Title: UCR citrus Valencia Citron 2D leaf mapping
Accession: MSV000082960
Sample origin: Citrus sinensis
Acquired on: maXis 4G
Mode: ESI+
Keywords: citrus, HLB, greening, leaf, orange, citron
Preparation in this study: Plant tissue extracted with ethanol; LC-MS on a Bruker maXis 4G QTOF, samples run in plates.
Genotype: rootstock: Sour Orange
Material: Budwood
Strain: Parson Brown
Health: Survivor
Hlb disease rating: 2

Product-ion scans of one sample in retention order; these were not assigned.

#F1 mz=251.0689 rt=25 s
(134.036, 999)
(138.055, 942)
(232.922, 942)
(88.041, 856)
(234.912, 799)
(248.040, 799)
(195.060, 742)
(193.046, 714)
(221.898, 714)
(217.942, 656)
(178.030, 600)
(166.963, 571)
(177.932, 571)
(229.974, 542)
(234.042, 542)
(234.950, 542)
(247.990, 485)
(107.048, 457)
(184.928, 457)
(190.987, 457)
(226.968, 457)
(234.882, 457)

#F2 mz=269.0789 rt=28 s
(136.060, 999)
(198.955, 130)
(240.039, 130)
(119.090, 126)
(146.078, 122)
(231.097, 122)
(85.031, 118)
(159.026, 111)
(216.941, 99)
(97.027, 91)
(119.035, 91)
(163.059, 87)
(204.097, 87)
(246.907, 83)
(124.025, 71)
(229.066, 67)
(267.113, 67)
(216.975, 63)
(252.945, 63)
(198.928, 59)
(137.068, 51)
(174.984, 51)
(233.998, 51)
(247.897, 51)
(253.127, 47)

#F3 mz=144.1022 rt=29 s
(144.103, 999)
(124.978, 141)
(85.031, 114)
(126.089, 102)
(131.974, 102)
(102.971, 94)
(136.038, 86)
(84.958, 51)
(125.017, 43)

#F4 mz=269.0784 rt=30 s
(136.061, 999)
(137.063, 160)
(119.034, 95)
(212.982, 76)
(152.062, 65)
(145.051, 63)
(80.947, 53)
(162.005, 53)
(251.072, 46)
(87.043, 44)
(160.045, 44)
(198.959, 44)
(109.028, 40)
(248.940, 40)
(251.906, 38)
(221.936, 34)
(269.074, 34)
(138.136, 32)
(242.917, 32)
(144.985, 27)

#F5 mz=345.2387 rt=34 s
(345.243, 999)
(243.175, 659)
(81.031, 401)
(125.057, 340)
(121.103, 166)
(182.047, 150)
(226.971, 143)
(244.172, 131)
(245.184, 127)
(97.105, 123)
(233.044, 120)
(249.043, 116)
(115.035, 112)
(136.123, 112)
(205.007, 108)
(261.183, 108)
(163.147, 104)
(229.081, 100)
(251.068, 96)
(273.079, 96)
(312.930, 96)
(324.882, 96)
(138.050, 93)
(296.883, 93)
(297.930, 89)
(145.077, 85)
(239.927, 85)
(105.031, 81)
(258.927, 77)
(263.095, 73)
(329.167, 73)
(126.056, 69)
(238.071, 69)
(300.118, 69)
(182.110, 66)
(254.982, 66)

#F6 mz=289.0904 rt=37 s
(289.093, 999)
(203.057, 310)
(229.085, 274)
(251.075, 258)
(275.075, 233)
(277.988, 121)
(269.079, 114)
(220.937, 84)
(81.029, 75)
(247.171, 73)
(243.107, 71)
(279.068, 68)
(142.951, 64)
(95.011, 59)
(174.959, 59)
(268.986, 59)
(230.091, 57)
(264.925, 57)
(271.145, 57)
(250.977, 55)
(85.026, 52)
(189.975, 52)
(198.991, 52)
(174.031, 50)
(212.935, 50)
(243.041, 48)
(90.974, 46)
(251.045, 46)
(188.098, 43)
(252.904, 43)
(262.952, 43)
(175.045, 41)
(185.042, 41)
(244.101, 41)
(131.049, 39)
(172.955, 39)

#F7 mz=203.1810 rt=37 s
(203.180, 999)
(147.116, 345)
(169.017, 280)
(161.130, 240)
(184.061, 223)
(191.074, 142)
(107.085, 134)
(200.048, 134)
(119.085, 114)
(146.958, 114)
(183.029, 110)
(160.134, 106)
(174.972, 97)
(167.088, 93)
(145.042, 89)
(147.013, 85)
(185.064, 77)
(114.057, 65)
(192.033, 49)

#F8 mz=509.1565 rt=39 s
(281.080, 999)
(251.074, 403)
(269.083, 228)
(299.083, 181)
(485.444, 96)
(282.082, 92)
(412.314, 72)
(451.869, 72)
(507.462, 66)
(460.945, 64)
(171.065, 62)
(218.190, 60)
(364.962, 60)
(292.076, 57)
(322.114, 57)
(387.140, 55)
(446.957, 53)
(144.105, 51)
(220.992, 51)
(265.084, 51)
(350.013, 51)
(414.800, 51)
(454.800, 51)
(252.067, 49)
(323.830, 49)
(149.059, 47)
(251.030, 47)
(316.851, 47)
(361.385, 47)
(325.105, 45)
(313.388, 43)
(154.930, 40)
(483.838, 38)
(332.870, 36)
(462.823, 36)
(299.298, 30)

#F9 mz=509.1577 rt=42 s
(281.079, 999)
(251.067, 470)
(299.097, 256)
(282.091, 108)
(300.095, 96)
(227.093, 78)
(252.073, 72)
(439.390, 72)
(265.089, 71)
(269.076, 60)
(438.126, 57)
(408.939, 56)
(440.404, 48)
(472.059, 48)
(428.876, 45)
(438.509, 45)
(443.823, 45)
(144.104, 44)
(363.068, 44)
(280.126, 41)
(348.104, 41)
(399.870, 41)
(281.006, 39)
(291.122, 39)
(358.029, 39)
(357.855, 38)
(419.070, 38)
(159.050, 36)
(167.071, 36)
(447.861, 36)
(235.056, 35)
(439.858, 35)
(118.980, 33)
(175.143, 33)
(244.107, 33)
(267.103, 33)

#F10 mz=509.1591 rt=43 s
(281.080, 999)
(251.068, 491)
(299.088, 343)
(282.078, 278)
(269.081, 148)
(300.095, 148)
(416.420, 99)
(345.794, 97)
(266.097, 91)
(345.050, 91)
(262.761, 82)
(292.090, 82)
(248.063, 74)
(205.069, 71)
(265.095, 71)
(391.010, 71)
(374.867, 68)
(450.134, 68)
(455.918, 68)
(249.917, 62)
(281.138, 57)
(336.885, 57)
(350.775, 57)
(430.982, 57)
(458.813, 57)
(487.844, 57)
(255.015, 54)
(428.793, 54)
(177.054, 51)
(207.062, 51)
(252.076, 48)
(332.910, 48)
(420.888, 48)
(298.915, 45)
(411.084, 45)
(428.851, 45)

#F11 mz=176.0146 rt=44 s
(106.992, 999)
(176.017, 856)
(164.980, 510)
(150.012, 489)
(92.939, 469)
(154.027, 469)
(140.958, 448)
(143.012, 448)
(156.963, 428)

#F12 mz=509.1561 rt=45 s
(281.082, 999)
(299.090, 330)
(251.068, 279)
(260.102, 125)
(269.075, 93)
(282.078, 87)
(283.082, 70)
(497.745, 70)
(299.041, 65)
(280.964, 63)
(434.859, 63)
(386.112, 57)
(308.903, 53)
(252.054, 51)
(253.085, 51)
(468.993, 51)
(472.873, 47)
(163.036, 46)
(387.887, 46)
(374.785, 44)
(457.812, 44)
(384.906, 40)
(322.104, 38)
(406.905, 38)
(219.052, 36)
(287.002, 36)
(466.873, 36)
(189.059, 34)
(230.089, 34)
(229.085, 32)
(261.096, 32)
(265.080, 32)
(281.315, 30)
(296.256, 30)
(161.128, 25)
(507.154, 25)
